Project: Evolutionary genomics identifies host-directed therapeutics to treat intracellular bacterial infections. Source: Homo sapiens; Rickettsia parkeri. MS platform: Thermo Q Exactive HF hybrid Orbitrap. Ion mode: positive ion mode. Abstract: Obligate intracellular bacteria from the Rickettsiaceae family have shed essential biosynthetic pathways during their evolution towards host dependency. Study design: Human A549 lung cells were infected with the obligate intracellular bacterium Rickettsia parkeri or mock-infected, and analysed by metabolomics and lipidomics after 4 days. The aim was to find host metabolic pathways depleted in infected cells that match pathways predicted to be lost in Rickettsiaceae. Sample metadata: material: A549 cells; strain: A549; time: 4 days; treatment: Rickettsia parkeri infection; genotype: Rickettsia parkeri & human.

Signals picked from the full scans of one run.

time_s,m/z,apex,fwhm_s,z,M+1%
588,841.4222,2.3e5,3,-,-
588,277.1394,9.8e5,3,-,-
588,418.2607,7.0e5,4,2,49
588,522.9388,4.0e5,3,3,134
588,261.0370,2.3e6,4,1,9
588,278.6944,1.8e6,3,2,30
588,225.0158,1.8e6,4,1,6
588,243.0263,1.5e6,4,1,8
588,127.0390,1.3e6,4,1,8
588,401.0607,1.1e6,3,-,-
588,283.0188,9.9e5,3,-,-
588,415.2607,6.4e5,3,2,40
588,444.1032,5.8e5,4,-,-
588,207.0053,4.7e5,4,-,-
588,521.0666,3.7e5,3,-,-
588,841.1722,2.5e5,2,-,-
588,756.0686,2.2e5,3,3,184
588,109.0284,2.2e5,3,-,-
589,262.1509,1.3e6,3,-,-
589,692.8933,3.0e5,3,2,71
589,462.2647,2.9e5,2,3,108
589,214.0299,2.4e5,8,-,-
590,715.8599,1.0e6,3,2,69
590,289.1618,1.1e6,3,1,16
590,122.0812,9.1e5,8,-,-
590,275.1713,8.0e5,3,1,16
590,310.0086,6.7e5,3,-,-
590,357.0556,3.1e5,2,-,-
590,503.7560,3.0e5,2,2,36
590,214.1459,2.6e5,12,-,-
590,489.1146,8.3e5,3,1,20
590,206.1267,6.1e5,3,-,-
590,184.0582,2.4e5,6,-,-
591,373.5441,1.6e6,3,3,41
591,95.0492,9.4e5,8,-,-
591,411.2462,2.5e5,4,-,-
591,100.0757,1.8e6,10,-,-
591,309.1823,5.7e5,3,3,46
591,463.2698,5.4e5,3,2,38
591,77.0390,3.8e5,5,-,-
591,582.0608,2.4e5,2,-,-
591,333.1768,2.3e5,5,-,-
591,88.0216,2.3e5,3,-,-
592,283.1638,1.0e6,4,2,28
592,261.1556,8.1e5,3,1,9
592,245.0565,3.0e5,2,-,-
592,361.1827,2.7e5,3,-,-
592,184.0297,2.5e5,7,-,-
592,184.1198,2.2e5,12,-,-
592,427.7513,2.1e5,3,-,-
592,290.1458,1.7e6,3,1,10
592,356.0757,1.2e6,2,-,-
592,532.1874,4.5e5,2,-,-
592,191.1026,3.4e5,2,-,-
592,725.2820,3.3e5,3,-,-
592,372.7396,2.7e5,2,-,-
592,704.3670,2.1e5,3,-,-
593,392.5511,1.8e6,3,3,43
593,271.1035,1.6e6,3,1,11
593,324.0591,6.1e5,5,-,-
593,510.3236,5.1e5,3,-,-
593,603.3712,4.0e5,3,-,-
593,708.2559,3.0e5,3,1,31
593,510.9248,2.8e5,3,-,-
593,603.5722,2.7e5,3,-,-
593,603.1708,2.4e5,3,-,-
593,458.7225,5.9e5,3,2,48
593,603.7727,3.0e5,3,-,-
593,507.5200,2.2e5,3,-,-
594,262.1397,1.3e6,6,1,11
594,706.0655,1.2e6,4,1,17
594,615.1545,1.1e6,2,1,22
594,630.0708,8.8e5,4,1,28
594,510.5238,6.9e5,4,-,-
594,795.6620,4.9e5,2,-,-
594,510.7246,3.8e5,6,-,-
594,201.6448,2.3e5,3,-,-
594,192.1236,2.3e5,5,-,-
594,381.7162,2.3e5,3,-,-
594,144.0655,1.5e6,3,-,-
594,96.0444,8.0e5,2,-,-
594,311.6744,6.9e5,3,2,41
594,168.0655,6.8e5,3,-,-
594,67.5641,6.7e5,2,-,-
594,467.2248,5.7e5,3,2,54
594,795.9123,5.0e5,2,-,-
594,126.0549,4.9e5,3,-,-
594,436.7384,4.7e5,3,2,54
594,264.6788,4.0e5,3,-,-
594,405.0092,3.8e5,2,-,-
594,630.6443,3.6e5,2,-,-
594,67.5652,3.6e5,2,-,-
594,422.0361,3.3e5,2,-,-
594,507.7207,3.2e5,4,-,-
594,69.4559,3.1e5,2,-,-
594,152.0195,3.0e5,2,-,-
594,507.9215,2.9e5,2,-,-
594,98.0601,2.9e5,3,-,-
594,97.0284,2.2e5,3,-,-
594,241.0310,7.4e5,3,-,-
